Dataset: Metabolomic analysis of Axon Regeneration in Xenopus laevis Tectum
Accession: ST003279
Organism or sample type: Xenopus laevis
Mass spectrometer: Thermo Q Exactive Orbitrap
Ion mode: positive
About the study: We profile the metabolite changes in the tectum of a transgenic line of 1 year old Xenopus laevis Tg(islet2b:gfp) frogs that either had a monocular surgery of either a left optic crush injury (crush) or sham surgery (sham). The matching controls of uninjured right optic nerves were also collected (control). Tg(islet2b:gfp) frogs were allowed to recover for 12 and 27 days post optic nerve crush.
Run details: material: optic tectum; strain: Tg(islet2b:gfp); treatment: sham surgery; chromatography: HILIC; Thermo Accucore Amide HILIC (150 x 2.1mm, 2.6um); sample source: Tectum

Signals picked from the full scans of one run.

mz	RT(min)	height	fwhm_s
669.4166	1.65	1.6e5	4
272.2940	1.65	1.6e5	4
148.0965	1.65	1.6e5	6
252.1435	1.65	1.6e5	3
387.0861	1.65	1.5e5	4
625.3901	1.65	1.5e5	4
415.3018	1.65	1.5e5	5
428.3359	1.65	1.5e5	4
504.3361	1.65	1.5e5	4
590.4250	1.65	1.5e5	5
254.2836	1.65	1.5e5	7
796.5397	1.65	1.5e5	4
558.3471	1.65	1.5e5	4
352.3049	1.65	1.5e5	4
572.4358	1.65	1.5e5	4
659.3512	1.65	1.4e5	4
503.3330	1.65	1.4e5	8
414.3354	1.65	1.4e5	8
362.3045	1.65	1.4e5	4
652.4094	1.65	1.4e5	5
429.3173	1.65	1.4e5	5
405.2601	1.65	1.4e5	5
213.1381	1.65	1.3e5	4
376.3565	1.65	1.3e5	5
472.2740	1.65	1.3e5	4
219.0945	1.65	1.3e5	3
546.3983	1.65	1.3e5	5
634.4507	1.65	1.3e5	7
591.3854	1.65	1.3e5	10
316.3201	1.65	1.3e5	8
104.1043	1.65	1.3e5	6
122.0964	1.65	1.3e5	3
366.3204	1.65	1.3e5	4
280.1901	1.65	1.3e5	7
115.1230	1.65	1.3e5	4
545.2444	1.65	1.3e5	6
740.4336	1.65	1.3e5	4
172.1692	1.65	1.3e5	4
334.2862	1.65	1.2e5	4
358.2577	1.65	1.2e5	4
136.0615	1.65	1.2e5	7
439.2212	1.65	1.2e5	5
472.3622	1.65	1.2e5	4
240.9665	1.65	1.2e5	4
327.2004	1.65	1.2e5	9
340.3928	1.65	1.2e5	6
390.3355	1.65	1.2e5	4
425.2861	1.65	1.2e5	5
144.1380	1.65	1.2e5	5
702.5341	1.65	1.2e5	4
224.1851	1.65	1.2e5	4
807.4034	1.65	1.2e5	9
169.1332	1.65	1.2e5	5
459.3277	1.65	1.2e5	4
190.0859	1.65	1.1e5	5
405.0522	1.65	1.1e5	5
630.4766	1.65	1.1e5	4
526.3572	1.65	1.1e5	6
773.4423	1.65	1.1e5	6
514.3210	1.65	1.1e5	5
428.2477	1.65	1.1e5	5
703.3774	1.65	1.1e5	8
342.1009	1.65	1.1e5	4
644.4925	1.65	1.1e5	4
89.0600	1.65	1.0e5	4
386.2375	1.65	1.0e5	4
206.1019	1.65	1.0e5	6
286.2733	1.65	1.0e5	5
540.3727	1.65	1.0e5	4
585.2867	1.65	1.0e5	5
506.3230	1.65	1.0e5	4
550.6270	1.65	1.0e5	7
159.1124	1.65	1.0e5	9
272.1848	1.65	1.0e5	6
272.2576	1.65	9.9e4	5
430.2636	1.65	9.7e4	6
104.1037	1.65	9.7e4	6
79.9901	1.74	6.5e5	5
87.0920	1.83	1.1e6	6
121.0162	1.83	4.6e5	4
115.1229	1.83	1.8e5	7
659.3513	1.83	1.2e5	3
696.4354	1.83	8.6e4	3
263.0881	1.86	1.3e6	4
576.4090	1.86	1.3e6	5
328.2320	1.86	1.3e6	4
566.3439	1.86	1.3e6	5
488.3568	1.86	1.2e6	5
610.3700	1.86	1.2e6	5
349.1823	1.86	1.2e6	4
314.3043	1.86	1.2e6	4
103.0949	1.86	1.1e6	4
440.4085	1.86	1.1e6	4
453.2083	1.86	1.1e6	4
654.3960	1.86	1.1e6	5
208.1175	1.86	1.1e6	4
220.0898	1.86	1.0e6	4
353.1443	1.86	1.0e6	5
620.4351	1.86	1.0e6	5
268.2111	1.86	1.0e6	4
522.3178	1.86	1.0e6	5
155.1441	1.86	9.5e5	4
460.2679	1.86	9.5e5	4
340.3200	1.86	9.3e5	4
102.1279	1.86	9.2e5	4
215.1249	1.86	9.0e5	4
326.3772	1.86	8.8e5	4
116.1070	1.86	8.8e5	4
132.0030	1.86	8.7e5	4
698.4223	1.86	8.6e5	4
444.3306	1.86	8.6e5	4
153.1383	1.86	8.4e5	4
141.1383	1.86	8.4e5	4
130.1589	1.86	8.2e5	4
251.1846	1.86	8.2e5	4
132.1017	1.86	8.1e5	4
318.2783	1.86	8.0e5	5
664.4613	1.86	7.7e5	4
123.0552	1.86	7.6e5	4
368.3512	1.86	7.5e5	5
478.2917	1.86	7.5e5	4
393.2082	1.86	7.4e5	5
313.3203	1.86	7.2e5	4
421.3160	1.86	7.2e5	4
348.3251	1.86	7.1e5	4
497.2345	1.86	7.1e5	5
308.2422	1.86	7.0e5	4
393.2848	1.86	6.8e5	4
119.1179	1.86	6.7e5	4
102.0552	1.86	6.6e5	4
250.2007	1.86	6.5e5	4
144.9818	1.86	6.4e5	4
299.3049	1.86	6.4e5	4
271.2737	1.86	6.3e5	4
553.3120	1.86	6.3e5	5
312.2887	1.86	6.3e5	5
631.2994	1.86	6.1e5	5
587.2732	1.86	6.0e5	5
608.3833	1.86	5.7e5	4
597.3383	1.86	5.7e5	5
270.2785	1.86	5.7e5	4
541.2605	1.86	5.6e5	5
337.1454	1.86	5.5e5	4
285.2893	1.86	5.5e5	4
708.4874	1.86	5.4e5	5
296.2939	1.86	5.4e5	5
173.1070	1.86	5.4e5	4
242.2835	1.86	5.3e5	4
462.2407	1.86	5.3e5	4
416.2267	1.86	5.3e5	4
82.0530	1.86	5.3e5	6
277.1132	1.86	5.2e5	4
296.2424	1.86	5.2e5	4
338.2599	1.86	5.2e5	4
233.0780	1.86	5.1e5	4
366.2911	1.86	5.1e5	4
97.0763	1.86	5.0e5	4
370.3669	1.86	5.0e5	4
468.4398	1.86	4.9e5	4
182.1899	1.86	4.9e5	4
742.4482	1.86	4.9e5	4
641.3644	1.86	4.9e5	5
258.2784	1.86	4.9e5	4
196.2055	1.86	4.7e5	4
708.5094	1.86	4.7e5	4
356.3149	1.86	4.6e5	5
437.2345	1.86	4.6e5	5
368.4242	1.86	4.6e5	4
493.3121	1.86	4.6e5	4
168.0651	1.86	4.5e5	4
434.2656	1.86	4.5e5	4
509.2862	1.86	4.5e5	4
372.2581	1.86	4.4e5	5
202.1796	1.86	4.4e5	4
285.3272	1.86	4.2e5	5
432.2369	1.86	4.2e5	4
481.2605	1.86	4.1e5	4
543.2469	1.86	4.1e5	5
675.3252	1.86	4.1e5	7
430.2423	1.86	4.1e5	4
222.1695	1.86	3.9e5	5
585.2870	1.86	3.9e5	4
270.3147	1.86	3.9e5	4
483.2471	1.86	3.9e5	4
400.3046	1.86	3.8e5	4
140.0679	1.86	3.8e5	4
97.0399	1.86	3.7e5	4
81.9883	1.86	3.7e5	5
179.0633	1.86	3.6e5	5
527.2731	1.86	3.6e5	5
160.1329	1.86	3.6e5	5
685.3906	1.86	3.5e5	5
719.3514	1.86	3.5e5	5
195.1488	1.86	3.5e5	4
121.9743	1.86	3.5e5	5
129.1385	1.86	3.4e5	5
283.1742	1.86	3.4e5	5
449.2861	1.86	3.4e5	5
114.1278	1.86	3.4e5	5
127.1228	1.86	3.3e5	4
137.0456	1.86	3.3e5	5
190.0858	1.86	3.3e5	4
313.1975	1.86	3.3e5	4
483.1639	1.86	3.3e5	5
94.0655	1.86	3.2e5	4
188.1641	1.86	3.2e5	4
374.3406	1.86	3.2e5	5
526.4297	1.86	3.1e5	5
438.3776	1.86	3.1e5	4
331.2081	1.86	3.1e5	5
537.3383	1.86	3.0e5	5
173.0781	1.86	3.0e5	4
482.4037	1.86	3.0e5	5
394.3517	1.86	3.0e5	4
158.1536	1.86	3.0e5	4
139.0500	1.86	3.0e5	6
150.1274	1.86	2.9e5	5
752.5129	1.86	2.9e5	5
330.3145	1.86	2.8e5	5
90.0917	1.86	2.8e5	4
74.0718	1.86	2.8e5	4
148.0965	1.86	2.8e5	5
277.0770	1.86	2.8e5	4
114.0662	1.86	2.8e5	4
680.4782	1.86	2.8e5	4
312.3615	1.86	2.7e5	5
172.9794	1.86	2.7e5	4
468.3881	1.86	2.7e5	4
172.1691	1.86	2.6e5	7
525.2865	1.86	2.6e5	5
101.1076	1.86	2.6e5	5
416.2842	1.86	2.6e5	4
146.9800	1.86	2.6e5	5
786.4740	1.86	2.6e5	5
465.2600	1.86	2.6e5	6
399.2495	1.86	2.6e5	4
387.0862	1.86	2.5e5	6
156.0417	1.86	2.5e5	4
398.2404	1.86	2.4e5	4
206.1019	1.86	2.4e5	6
71.0820	1.86	2.4e5	4
499.2210	1.86	2.4e5	6
479.3579	1.86	2.3e5	7
228.2316	1.86	2.3e5	5
571.2993	1.86	2.3e5	6
429.3716	1.86	2.3e5	5
174.1486	1.86	2.3e5	5
796.5396	1.86	2.3e5	5
108.0809	1.86	2.3e5	5
302.2834	1.86	2.3e5	6
334.2861	1.86	2.3e5	5
328.1381	1.86	2.2e5	6
252.1434	1.86	2.2e5	5
120.0808	1.86	2.2e5	7
193.1809	1.86	2.2e5	7
159.1124	1.86	2.2e5	5
371.0911	1.86	2.2e5	4
272.2940	1.86	2.2e5	5
581.3639	1.86	2.2e5	5
367.2947	1.86	2.1e5	6
449.3472	1.86	2.1e5	5
556.4404	1.86	2.1e5	6
506.3230	1.86	2.1e5	4
405.2600	1.86	2.1e5	5
477.3423	1.86	2.1e5	6
326.2528	1.86	2.0e5	5
280.1900	1.86	2.0e5	4
512.4143	1.86	2.0e5	7
410.3465	1.86	2.0e5	6
138.0659	1.86	2.0e5	5
230.2473	1.86	2.0e5	6
286.3097	1.86	2.0e5	8
484.3830	1.86	2.0e5	6
440.3567	1.86	2.0e5	4
454.3725	1.86	2.0e5	4
380.3357	1.86	1.9e5	4
462.2968	1.86	1.9e5	5
472.3618	1.86	1.9e5	4
144.1380	1.86	1.9e5	5
629.3128	1.86	1.9e5	5
428.3359	1.86	1.8e5	4
569.3126	1.86	1.8e5	5
358.2579	1.86	1.8e5	6
122.0964	1.86	1.8e5	4
604.3518	1.86	1.8e5	4
424.3617	1.86	1.8e5	5
729.4166	1.86	1.8e5	7
342.1007	1.86	1.8e5	7
116.1434	1.86	1.8e5	4
487.3591	1.86	1.8e5	8
106.0653	1.86	1.7e5	3
169.1695	1.86	1.7e5	7
504.3360	1.86	1.7e5	4
414.3354	1.86	1.7e5	9
570.4561	1.86	1.7e5	7
138.1218	1.86	1.7e5	6
148.1329	1.86	1.7e5	5
420.3307	1.86	1.7e5	6
254.2835	1.86	1.7e5	6
460.3099	1.86	1.7e5	5
495.0889	1.86	1.7e5	5
129.1021	1.86	1.6e5	7
99.0556	1.86	1.6e5	7
71.0735	1.86	1.6e5	4
414.2140	1.86	1.6e5	5
369.3497	1.86	1.6e5	8
200.2004	1.86	1.6e5	8
73.0766	1.86	1.6e5	7
545.2442	1.86	1.5e5	7
692.4037	1.86	1.5e5	5
272.2576	1.86	1.5e5	7
439.2207	1.86	1.5e5	8
210.1331	1.86	1.5e5	7
498.3986	1.86	1.5e5	5
390.3354	1.86	1.5e5	6
299.1206	1.86	1.5e5	5
155.1175	1.86	1.5e5	6
155.1539	1.86	1.5e5	7
340.2570	1.86	1.5e5	3
85.0765	1.86	1.5e5	4
648.3780	1.86	1.4e5	5
242.2471	1.86	1.4e5	8
763.3774	1.86	1.4e5	5
474.2681	1.86	1.4e5	9
542.4243	1.86	1.4e5	6
625.3903	1.86	1.4e5	6
117.1023	1.86	1.4e5	7
368.2882	1.86	1.4e5	7
615.3253	1.86	1.4e5	5
472.2740	1.86	1.4e5	6
560.3259	1.86	1.4e5	4
190.1069	1.86	1.4e5	5
830.4999	1.86	1.4e5	5
547.3589	1.86	1.3e5	8
444.3072	1.86	1.3e5	6
740.4334	1.86	1.3e5	7
91.0541	1.86	1.3e5	5
169.1331	1.86	1.3e5	4
614.4818	1.86	1.2e5	6
183.1488	1.86	1.2e5	5
516.3000	1.86	1.2e5	4
336.2734	1.86	1.2e5	5
181.1331	1.86	1.2e5	8
136.0485	1.86	1.2e5	7
390.2393	1.86	1.2e5	5
600.4661	1.86	1.2e5	7
602.3726	1.86	1.1e5	7
125.1071	1.97	1.3e6	6
432.2787	1.97	1.3e6	6
342.3353	1.97	1.2e6	4
261.1298	1.97	1.1e6	6
118.1225	1.97	1.1e6	4
476.3047	1.97	1.0e6	6
282.3144	1.97	1.0e6	3
305.1558	1.97	9.7e5	5
198.0971	1.97	9.4e5	5
352.1811	1.97	9.2e5	4
462.3478	1.97	9.0e5	6
217.1039	1.97	8.8e5	4
88.1123	1.97	8.7e5	3
139.1225	1.97	8.4e5	4
233.2004	1.97	8.4e5	5
520.3308	1.97	8.1e5	5
576.4084	1.97	8.0e5	5
532.3823	1.97	7.6e5	6
208.1172	1.97	7.1e5	4
460.2675	1.97	7.1e5	14
228.2678	1.97	7.0e5	5
346.3090	1.97	7.0e5	6
239.1480	1.97	6.9e5	5
488.3563	1.97	6.4e5	6
566.3433	1.97	6.4e5	6
522.3172	1.97	6.2e5	5
610.3693	1.97	6.1e5	6
273.1661	1.97	6.1e5	5
620.4345	1.97	5.7e5	6
440.4082	1.97	5.4e5	5
220.0895	1.97	5.3e5	5
313.3200	1.97	5.3e5	4
321.1297	1.97	5.2e5	5
130.1587	1.97	5.1e5	6
328.2317	1.97	5.1e5	5
365.1558	1.97	5.0e5	5
654.3953	1.97	4.9e5	6
478.2912	1.97	4.9e5	4
444.3302	1.97	4.7e5	5
314.3040	1.97	4.5e5	6
263.0879	1.97	4.5e5	5
277.1038	1.97	4.5e5	6
271.2733	1.97	4.4e5	4
349.1818	1.97	4.4e5	5
203.1747	1.97	4.3e5	5
326.3768	1.97	4.3e5	5
353.1439	1.97	4.2e5	5
69.0452	1.97	4.1e5	6
608.3828	1.97	4.0e5	6
318.2779	1.97	4.0e5	5
409.1818	1.97	4.0e5	5
348.3247	1.97	4.0e5	6
698.4214	1.97	3.9e5	6
